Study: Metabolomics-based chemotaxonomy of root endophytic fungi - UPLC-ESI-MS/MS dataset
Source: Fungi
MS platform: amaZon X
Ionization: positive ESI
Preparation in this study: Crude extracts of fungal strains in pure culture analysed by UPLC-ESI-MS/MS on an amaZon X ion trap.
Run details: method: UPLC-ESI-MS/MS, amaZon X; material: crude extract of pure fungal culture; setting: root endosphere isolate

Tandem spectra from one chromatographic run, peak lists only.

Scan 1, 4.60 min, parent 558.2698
BEGIN PEAKS
mz 469.9228 abund 100
mz 513.9874 abund 39
mz 470.9298 abund 32
mz 514.9772 abund 24
mz 539.9838 abund 19
mz 495.9808 abund 13
mz 481.9143 abund 10
mz 540.9630 abund 9
mz 456.9048 abund 8
mz 467.9422 abund 7
mz 471.9710 abund 5
mz 496.9758 abund 4
mz 442.9031 abund 3
mz 482.8762 abund 3
mz 451.9222 abund 3
mz 511.9634 abund 2
mz 441.8961 abund 2
mz 521.9654 abund 2
mz 485.9747 abund 2
mz 538.0006 abund 2
END PEAKS

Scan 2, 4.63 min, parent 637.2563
BEGIN PEAKS
mz 508.8954 abund 100
mz 618.1857 abund 57
mz 490.7657 abund 46
mz 619.1749 abund 44
mz 563.1465 abund 27
mz 379.8212 abund 22
mz 560.1787 abund 22
mz 481.9797 abund 19
mz 491.8236 abund 18
mz 336.0374 abund 17
mz 367.9280 abund 15
mz 505.0216 abund 13
mz 388.8249 abund 13
mz 620.2702 abund 12
mz 614.3967 abund 12
mz 590.9468 abund 12
mz 343.3654 abund 12
mz 353.8030 abund 12
mz 603.9294 abund 11
mz 480.9440 abund 11
mz 518.8658 abund 11
mz 577.2405 abund 11
mz 341.8031 abund 11
mz 415.8483 abund 11
mz 588.0021 abund 11
mz 576.4044 abund 11
mz 555.8053 abund 10
mz 619.5052 abund 10
END PEAKS

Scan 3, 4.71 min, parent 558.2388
BEGIN PEAKS
mz 539.0368 abund 100
mz 497.9445 abund 97
mz 422.7718 abund 97
mz 469.8733 abund 72
mz 540.0487 abund 67
mz 514.0164 abund 67
mz 537.9127 abund 65
mz 541.1509 abund 64
mz 514.9283 abund 55
mz 447.0601 abund 54
mz 445.9909 abund 49
mz 387.4116 abund 46
mz 332.8947 abund 45
mz 470.0871 abund 39
mz 495.1781 abund 39
mz 495.8965 abund 38
mz 470.8384 abund 37
mz 467.8347 abund 35
mz 500.8656 abund 33
mz 432.8033 abund 33
mz 459.1793 abund 30
mz 487.0216 abund 29
mz 513.0708 abund 28
mz 530.5080 abund 27
mz 522.2715 abund 25
mz 556.3030 abund 25
mz 540.8357 abund 25
mz 538.2789 abund 23
END PEAKS

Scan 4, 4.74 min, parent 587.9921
BEGIN PEAKS
mz 390.3347 abund 100
mz 335.9703 abund 78
mz 333.9301 abund 68
mz 569.2196 abund 45
mz 488.9904 abund 43
mz 321.8656 abund 42
mz 552.0855 abund 41
mz 509.8970 abund 41
mz 570.9707 abund 40
mz 451.9906 abund 35
mz 386.9905 abund 35
mz 577.7422 abund 33
mz 386.3294 abund 33
mz 305.6782 abund 30
mz 513.1166 abund 30
mz 544.4599 abund 30
mz 571.1720 abund 30
mz 538.0845 abund 28
mz 388.0529 abund 28
mz 472.9444 abund 24
mz 429.0529 abund 23
mz 496.0981 abund 22
mz 354.7715 abund 21
mz 499.0608 abund 21
mz 247.8660 abund 20
mz 331.9882 abund 19
mz 527.2309 abund 19
mz 569.9792 abund 18
END PEAKS

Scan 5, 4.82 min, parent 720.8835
BEGIN PEAKS
mz 576.2338 abund 100
mz 574.1924 abund 49
mz 414.1872 abund 34
mz 413.0639 abund 17
mz 575.3344 abund 17
mz 512.8663 abund 15
mz 700.4601 abund 15
mz 683.1724 abund 14
mz 495.4367 abund 13
mz 641.4905 abund 13
mz 398.1027 abund 13
mz 676.3085 abund 12
mz 676.0858 abund 12
mz 428.0840 abund 11
mz 701.1638 abund 11
mz 573.6375 abund 10
mz 394.1194 abund 10
mz 559.9974 abund 9
mz 494.1162 abund 9
mz 701.8976 abund 9
mz 396.1021 abund 9
mz 660.2598 abund 9
mz 604.3964 abund 8
mz 572.3030 abund 8
mz 642.1467 abund 7
mz 300.0223 abund 7
mz 531.0214 abund 7
mz 558.9279 abund 7
END PEAKS

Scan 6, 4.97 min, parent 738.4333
BEGIN PEAKS
mz 592.2493 abund 100
mz 430.1895 abund 50
mz 700.2595 abund 31
mz 412.2702 abund 30
mz 630.0096 abund 21
mz 704.6481 abund 20
mz 455.8112 abund 20
mz 665.0413 abund 19
mz 676.7576 abund 18
mz 698.1437 abund 18
mz 337.9054 abund 17
mz 674.0230 abund 17
mz 593.2307 abund 17
mz 672.3344 abund 15
mz 720.1556 abund 14
mz 592.3475 abund 13
mz 291.9812 abund 13
mz 719.8015 abund 12
mz 592.7445 abund 12
mz 438.0219 abund 12
mz 718.2736 abund 12
mz 720.9907 abund 11
mz 384.0528 abund 11
mz 467.9910 abund 11
mz 594.3495 abund 10
mz 678.2383 abund 10
mz 721.3987 abund 10
mz 692.4529 abund 10
END PEAKS

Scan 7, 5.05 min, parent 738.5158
BEGIN PEAKS
mz 720.1968 abund 100
mz 719.1066 abund 93
mz 622.9927 abund 65
mz 718.2703 abund 63
mz 721.1064 abund 62
mz 631.3345 abund 61
mz 619.0619 abund 60
mz 560.3966 abund 55
mz 566.9755 abund 54
mz 729.2126 abund 53
mz 736.0531 abund 52
mz 718.7742 abund 50
mz 715.2718 abund 48
mz 605.0216 abund 47
mz 679.0844 abund 47
mz 587.0551 abund 45
mz 677.3341 abund 45
mz 675.2979 abund 44
mz 673.1163 abund 42
mz 681.8893 abund 42
mz 719.4524 abund 40
mz 397.8967 abund 38
mz 701.0056 abund 37
mz 366.8033 abund 36
mz 456.0535 abund 36
mz 656.9637 abund 36
mz 452.7404 abund 35
mz 505.8657 abund 35
END PEAKS

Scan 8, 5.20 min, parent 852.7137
BEGIN PEAKS
mz 706.4377 abund 100
mz 707.3829 abund 43
mz 398.1717 abund 22
mz 708.4389 abund 14
mz 399.1873 abund 5
mz 560.2795 abund 4
mz 380.1091 abund 3
END PEAKS

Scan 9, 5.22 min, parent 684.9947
BEGIN PEAKS
mz 353.9532 abund 100
mz 662.3658 abund 16
mz 565.8033 abund 11
mz 663.1537 abund 10
mz 668.2418 abund 8
mz 613.2407 abund 7
mz 581.8679 abund 7
mz 384.9282 abund 7
mz 294.8347 abund 6
mz 522.7721 abund 6
mz 621.9922 abund 6
mz 364.8658 abund 6
mz 536.8344 abund 6
mz 650.3355 abund 6
mz 640.1786 abund 5
mz 482.8974 abund 5
mz 262.7729 abund 5
mz 551.8684 abund 5
mz 460.8663 abund 5
mz 647.0220 abund 5
mz 664.7467 abund 5
mz 443.2789 abund 5
mz 612.1469 abund 5
mz 628.4297 abund 5
mz 645.1059 abund 4
mz 666.2122 abund 4
mz 485.7240 abund 4
mz 645.5236 abund 4
END PEAKS

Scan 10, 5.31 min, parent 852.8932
BEGIN PEAKS
mz 706.4496 abund 100
mz 707.4191 abund 46
mz 398.1884 abund 23
mz 708.4235 abund 10
mz 380.1315 abund 6
mz 832.4758 abund 5
mz 817.1888 abund 4
mz 560.3059 abund 3
mz 397.8696 abund 3
mz 690.2717 abund 3
mz 834.3904 abund 3
mz 496.0225 abund 3
mz 569.8990 abund 3
mz 808.3071 abund 3
mz 461.5227 abund 3
mz 321.8716 abund 3
mz 571.0184 abund 3
mz 817.5273 abund 3
mz 708.6412 abund 3
mz 543.0267 abund 3
mz 561.2619 abund 2
mz 562.1783 abund 2
mz 755.9603 abund 2
mz 777.2109 abund 2
mz 496.8656 abund 2
mz 811.9954 abund 2
mz 399.1254 abund 2
END PEAKS

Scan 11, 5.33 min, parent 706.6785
BEGIN PEAKS
mz 560.3087 abund 100
mz 561.2874 abund 38
mz 398.1520 abund 36
mz 380.2012 abund 14
mz 399.1573 abund 13
mz 704.4970 abund 11
mz 687.1590 abund 6
mz 688.2304 abund 6
mz 366.1496 abund 5
mz 644.9282 abund 5
mz 364.8653 abund 5
mz 650.4598 abund 5
mz 398.2651 abund 4
mz 381.2263 abund 4
mz 659.3940 abund 4
mz 553.0724 abund 4
mz 269.9907 abund 3
mz 376.9630 abund 3
mz 567.5530 abund 3
mz 454.6782 abund 3
mz 274.8344 abund 3
mz 365.0868 abund 3
mz 382.1208 abund 3
mz 573.0699 abund 3
mz 528.1467 abund 3
mz 561.9705 abund 3
mz 645.4728 abund 3
mz 496.7739 abund 3
END PEAKS

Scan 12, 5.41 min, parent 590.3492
BEGIN PEAKS
mz 572.0026 abund 100
mz 509.9686 abund 46
mz 553.9448 abund 35
mz 527.9662 abund 35
mz 572.9685 abund 33
mz 510.9651 abund 21
mz 554.9307 abund 21
mz 528.9775 abund 17
mz 570.0419 abund 7
mz 465.9658 abund 5
mz 571.0475 abund 4
mz 487.9547 abund 3
mz 551.9657 abund 3
mz 479.8964 abund 3
mz 525.8899 abund 3
mz 466.9569 abund 3
mz 546.9094 abund 2
mz 525.0575 abund 2
mz 488.9497 abund 2
END PEAKS

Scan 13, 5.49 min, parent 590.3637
BEGIN PEAKS
mz 571.9801 abund 100
mz 509.9659 abund 43
mz 527.9822 abund 39
mz 553.9571 abund 35
mz 572.9908 abund 26
mz 554.9346 abund 18
mz 510.9218 abund 14
mz 528.9845 abund 10
mz 465.9410 abund 7
mz 487.9767 abund 6
mz 569.9669 abund 6
mz 507.9643 abund 5
mz 451.9233 abund 4
mz 525.9666 abund 4
mz 447.8551 abund 3
mz 479.8686 abund 3
mz 469.9615 abund 3
mz 570.9971 abund 2
mz 551.9874 abund 2
mz 462.8574 abund 2
mz 497.9646 abund 2
mz 483.9930 abund 2
END PEAKS

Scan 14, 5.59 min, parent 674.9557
BEGIN PEAKS
mz 561.8208 abund 100
mz 450.7399 abund 59
mz 658.2664 abund 49
mz 458.1500 abund 44
mz 651.3558 abund 43
mz 638.0286 abund 33
mz 348.9086 abund 30
mz 648.0242 abund 30
mz 562.7499 abund 27
mz 496.9294 abund 26
mz 544.6552 abund 23
mz 555.0629 abund 22
mz 598.0908 abund 22
mz 369.0892 abund 22
mz 448.4293 abund 22
mz 593.1155 abund 21
mz 440.0530 abund 20
mz 626.3692 abund 20
mz 657.2010 abund 20
mz 591.1371 abund 20
mz 656.1273 abund 19
mz 637.2771 abund 18
mz 616.1467 abund 18
mz 613.8657 abund 17
mz 547.8103 abund 17
mz 575.9610 abund 17
mz 636.9695 abund 17
mz 546.9279 abund 17
END PEAKS

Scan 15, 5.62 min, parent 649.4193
BEGIN PEAKS
mz 631.1382 abund 100
mz 621.4978 abund 65
mz 348.9905 abund 51
mz 517.7719 abund 50
mz 335.2100 abund 49
mz 611.1521 abund 48
mz 622.0847 abund 47
mz 453.8343 abund 45
mz 425.9279 abund 44
mz 590.0132 abund 43
mz 459.9908 abund 43
mz 602.9056 abund 41
mz 632.2584 abund 37
mz 357.8783 abund 37
mz 629.0917 abund 37
mz 591.2096 abund 36
mz 538.3985 abund 36
mz 326.0220 abund 33
mz 602.0682 abund 33
mz 429.8028 abund 32
mz 605.2111 abund 32
mz 376.9278 abund 31
mz 616.0916 abund 31
mz 565.1606 abund 30
mz 569.2606 abund 29
mz 534.1471 abund 28
mz 612.9904 abund 28
mz 354.7092 abund 26
END PEAKS

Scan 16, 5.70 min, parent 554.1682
BEGIN PEAKS
mz 520.9120 abund 100
mz 536.9581 abund 71
mz 502.9087 abund 40
mz 535.9769 abund 38
mz 538.9269 abund 38
mz 521.9313 abund 30
mz 537.9669 abund 19
mz 507.9857 abund 17
mz 492.9300 abund 15
mz 517.9595 abund 14
mz 232.9908 abund 14
mz 506.9582 abund 14
mz 476.8993 abund 13
mz 534.9384 abund 13
mz 503.8994 abund 13
mz 518.9950 abund 13
mz 473.9474 abund 11
mz 474.9371 abund 11
mz 458.9196 abund 10
mz 493.9456 abund 8
mz 489.9486 abund 8
mz 461.8786 abund 8
mz 491.9452 abund 7
mz 539.9613 abund 7
mz 460.9594 abund 7
mz 477.9469 abund 7
mz 448.9387 abund 6
mz 459.9497 abund 6
END PEAKS

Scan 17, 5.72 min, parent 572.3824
BEGIN PEAKS
mz 553.9753 abund 100
mz 554.9204 abund 34
mz 491.9755 abund 18
mz 509.9518 abund 18
mz 510.9438 abund 8
mz 492.9924 abund 8
mz 551.9506 abund 7
mz 469.8542 abund 6
mz 535.9598 abund 3
mz 536.8664 abund 3
mz 471.8510 abund 3
mz 523.9336 abund 3
mz 553.0767 abund 3
mz 489.9076 abund 3
mz 555.9333 abund 3
mz 507.8958 abund 2
END PEAKS

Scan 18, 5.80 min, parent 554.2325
BEGIN PEAKS
mz 287.9806 abund 100
mz 520.8905 abund 22
mz 537.0209 abund 18
mz 535.9523 abund 14
mz 521.8962 abund 10
mz 421.0082 abund 9
mz 534.9097 abund 6
mz 426.8369 abund 6
mz 517.9561 abund 6
mz 512.5543 abund 6
mz 449.7731 abund 6
mz 436.1469 abund 6
mz 509.9904 abund 5
mz 252.1160 abund 5
mz 290.0719 abund 4
mz 538.8665 abund 4
mz 414.8344 abund 4
mz 552.2387 abund 4
mz 476.9371 abund 4
mz 424.8434 abund 4
mz 490.8952 abund 4
mz 461.8431 abund 3
mz 492.8883 abund 3
mz 473.7421 abund 3
mz 287.0015 abund 3
mz 537.8871 abund 3
mz 285.9279 abund 3
mz 533.8832 abund 3
END PEAKS

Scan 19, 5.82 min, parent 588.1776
BEGIN PEAKS
mz 332.8011 abund 100
mz 331.8145 abund 67
mz 460.9069 abund 58
mz 442.8567 abund 22
mz 333.8310 abund 13
mz 461.8683 abund 10
mz 330.8358 abund 8
mz 342.8140 abund 7
mz 553.0262 abund 6
mz 329.8144 abund 6
mz 459.7939 abund 5
mz 458.8929 abund 4
mz 370.7515 abund 4
mz 304.8328 abund 4
mz 569.0356 abund 4
mz 424.8529 abund 3
mz 443.8189 abund 3
mz 412.8482 abund 3
mz 343.8901 abund 3
mz 471.0048 abund 3
mz 487.8682 abund 2
mz 344.8581 abund 2
mz 568.0811 abund 2
mz 452.9624 abund 2
mz 570.9952 abund 2
mz 372.8918 abund 2
END PEAKS

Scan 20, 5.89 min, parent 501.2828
BEGIN PEAKS
mz 250.9746 abund 100
mz 251.9730 abund 15
mz 233.0016 abund 14
mz 205.0881 abund 7
mz 187.0106 abund 2
END PEAKS

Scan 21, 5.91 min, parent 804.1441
BEGIN PEAKS
mz 554.0511 abund 100
mz 441.9794 abund 14
mz 552.1315 abund 13
mz 553.1436 abund 3
mz 536.0560 abund 3
mz 416.8876 abund 2
END PEAKS

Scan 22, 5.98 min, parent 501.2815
BEGIN PEAKS
mz 250.9760 abund 100
mz 232.9683 abund 29
mz 368.8029 abund 22
mz 283.0218 abund 16
mz 179.0532 abund 15
mz 300.9920 abund 15
mz 252.0885 abund 14
mz 455.8969 abund 13
mz 471.8969 abund 12
mz 441.1789 abund 12
mz 483.1126 abund 11
mz 378.8969 abund 11
mz 339.0438 abund 9
mz 483.8658 abund 9
mz 463.3353 abund 9
mz 268.9907 abund 8
mz 450.8032 abund 7
mz 480.9607 abund 7
mz 364.9907 abund 7
mz 224.0216 abund 7
mz 249.9905 abund 7
mz 314.9589 abund 7
mz 439.9639 abund 7
mz 319.1484 abund 6
mz 455.0154 abund 6
mz 481.1475 abund 6
mz 422.2721 abund 5
mz 498.9589 abund 5
END PEAKS

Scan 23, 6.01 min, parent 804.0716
BEGIN PEAKS
mz 553.9896 abund 100
mz 554.1853 abund 21
mz 484.0044 abund 21
mz 441.9437 abund 18
mz 485.1611 abund 15
mz 551.9479 abund 14
mz 792.3030 abund 13
mz 643.6473 abund 11
mz 784.1022 abund 11
mz 427.9121 abund 9
mz 673.0199 abund 9
mz 677.2097 abund 9
mz 787.1467 abund 8
mz 691.0432 abund 7
mz 785.1204 abund 7
mz 589.8275 abund 6
mz 586.3033 abund 6
mz 550.0222 abund 6
mz 757.0494 abund 6
mz 679.1782 abund 6
mz 771.8340 abund 6
mz 713.6427 abund 6
mz 736.9708 abund 6
mz 721.2470 abund 6
mz 550.9917 abund 6
mz 765.3973 abund 6
mz 416.9523 abund 6
mz 786.1979 abund 6
END PEAKS

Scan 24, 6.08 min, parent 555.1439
BEGIN PEAKS
mz 441.9145 abund 100
mz 537.0684 abund 73
mz 454.9867 abund 64
mz 536.1328 abund 63
mz 535.3826 abund 46
mz 455.9374 abund 41
mz 491.1109 abund 38
mz 340.8994 abund 33
mz 517.0482 abund 32
mz 448.9094 abund 30
mz 492.9904 abund 27
mz 421.0530 abund 26
mz 493.9905 abund 25
mz 504.8658 abund 24
mz 342.8970 abund 24
mz 496.0851 abund 23
mz 418.8343 abund 22
mz 507.8623 abund 22
mz 470.8670 abund 22
mz 534.9192 abund 21
mz 465.9912 abund 21
mz 416.9878 abund 20
mz 483.0219 abund 20
mz 491.9548 abund 19
mz 457.0223 abund 19
mz 479.9291 abund 18
mz 323.9280 abund 18
mz 404.9276 abund 17
END PEAKS

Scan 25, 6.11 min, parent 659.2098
BEGIN PEAKS
mz 340.8438 abund 100
mz 641.2320 abund 49
mz 308.7880 abund 49
mz 639.9776 abund 29
mz 642.2420 abund 27
mz 584.4060 abund 24
mz 576.6791 abund 19
mz 335.7094 abund 19
mz 487.9906 abund 17
mz 543.0747 abund 17
mz 478.1050 abund 17
mz 496.8031 abund 15
mz 457.8689 abund 15
mz 488.8655 abund 15
mz 550.9109 abund 14
mz 407.0521 abund 14
mz 530.8658 abund 13
mz 597.1357 abund 13
mz 600.3198 abund 12
mz 602.2721 abund 12
mz 586.1151 abund 12
mz 611.2045 abund 11
mz 566.3344 abund 11
mz 541.0532 abund 11
mz 640.3113 abund 10
mz 615.1160 abund 10
mz 630.0808 abund 10
mz 341.7617 abund 10
END PEAKS

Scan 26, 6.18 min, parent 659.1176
BEGIN PEAKS
mz 501.8083 abund 100
mz 428.9156 abund 87
mz 505.1007 abund 85
mz 340.7654 abund 82
mz 608.2722 abund 74
mz 483.8967 abund 65
mz 567.3141 abund 64
mz 577.1244 abund 61
mz 516.9226 abund 61
mz 506.1160 abund 54
mz 639.2747 abund 54
mz 590.6157 abund 52
mz 530.2001 abund 52
mz 621.9955 abund 50
mz 464.9595 abund 49
mz 641.3415 abund 49
mz 403.6780 abund 48
mz 585.0174 abund 45
mz 485.9282 abund 43
mz 594.8358 abund 43
mz 642.1696 abund 42
mz 618.9907 abund 41
mz 640.1099 abund 39
mz 501.1782 abund 39
mz 612.6157 abund 38
mz 522.9590 abund 37
mz 546.1465 abund 36
mz 639.8397 abund 35
END PEAKS

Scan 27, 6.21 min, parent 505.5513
BEGIN PEAKS
mz 487.0780 abund 100
mz 488.0784 abund 88
mz 468.8994 abund 80
mz 376.8972 abund 78
mz 468.0578 abund 77
mz 341.9655 abund 73
mz 486.1031 abund 72
mz 420.8658 abund 66
mz 421.0724 abund 57
mz 268.1842 abund 57
mz 338.9496 abund 56
mz 459.0530 abund 50
mz 463.0531 abund 49
mz 279.0817 abund 47
mz 341.0275 abund 46
mz 474.0843 abund 46
mz 407.8033 abund 41
mz 256.0842 abund 40
mz 290.3351 abund 34
mz 330.9904 abund 34
mz 451.0273 abund 33
mz 267.8967 abund 32
mz 228.0216 abund 32
mz 262.8967 abund 31
mz 300.9591 abund 31
mz 368.8982 abund 31
mz 471.1783 abund 29
mz 469.0690 abund 29
END PEAKS

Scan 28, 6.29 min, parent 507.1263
BEGIN PEAKS
mz 345.0259 abund 100
mz 489.0322 abund 82
mz 471.1901 abund 37
mz 362.8785 abund 28
mz 340.8050 abund 24
mz 451.1155 abund 24
mz 282.9595 abund 20
mz 487.0379 abund 18
mz 471.9023 abund 17
mz 505.3012 abund 17
mz 382.0805 abund 16
mz 344.1554 abund 16
mz 505.0557 abund 15
mz 488.2858 abund 15
mz 453.1124 abund 14
mz 435.0070 abund 14
mz 426.0220 abund 13
mz 166.9904 abund 13
mz 469.0755 abund 13
mz 463.9213 abund 12
mz 423.9620 abund 12
mz 442.8968 abund 12
mz 488.7361 abund 11
mz 323.0536 abund 11
mz 470.9604 abund 11
mz 422.8416 abund 11
mz 191.0529 abund 11
mz 490.1780 abund 10
END PEAKS

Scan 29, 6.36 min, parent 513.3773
BEGIN PEAKS
mz 387.0049 abund 100
mz 316.9660 abund 25
mz 387.9378 abund 18
mz 465.1238 abund 15
mz 493.0398 abund 13
mz 493.9187 abund 11
mz 443.0200 abund 11
mz 496.1091 abund 11
mz 494.9413 abund 10
mz 477.1617 abund 10
mz 186.1156 abund 8
mz 279.0148 abund 8
mz 495.0894 abund 8
mz 496.5577 abund 7
mz 385.1157 abund 7
mz 411.9289 abund 6
mz 220.8343 abund 6
mz 466.1156 abund 6
mz 453.8333 abund 6
mz 455.0899 abund 6
mz 451.9910 abund 5
mz 481.0699 abund 5
mz 330.0217 abund 5
mz 451.0576 abund 5
mz 320.8028 abund 5
mz 352.9594 abund 4
mz 290.8657 abund 4
mz 426.9003 abund 4
END PEAKS

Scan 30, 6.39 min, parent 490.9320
BEGIN PEAKS
mz 346.9911 abund 100
mz 473.0327 abund 20
mz 365.0424 abund 16
mz 471.0761 abund 13
mz 330.0459 abund 12
mz 384.7109 abund 10
mz 337.0239 abund 8
mz 285.0277 abund 7
mz 346.7495 abund 7
mz 377.0638 abund 7
mz 462.0844 abund 6
mz 270.0844 abund 6
mz 470.8072 abund 6
mz 385.0888 abund 6
mz 419.0460 abund 6
mz 388.9198 abund 6
mz 452.8548 abund 6
mz 472.0313 abund 5
mz 426.9295 abund 5
mz 271.0833 abund 5
mz 453.9595 abund 5
mz 455.9257 abund 5
mz 456.9280 abund 5
mz 453.0138 abund 4
mz 290.8655 abund 4
mz 310.8656 abund 4
mz 413.0874 abund 4
mz 458.9907 abund 4
END PEAKS
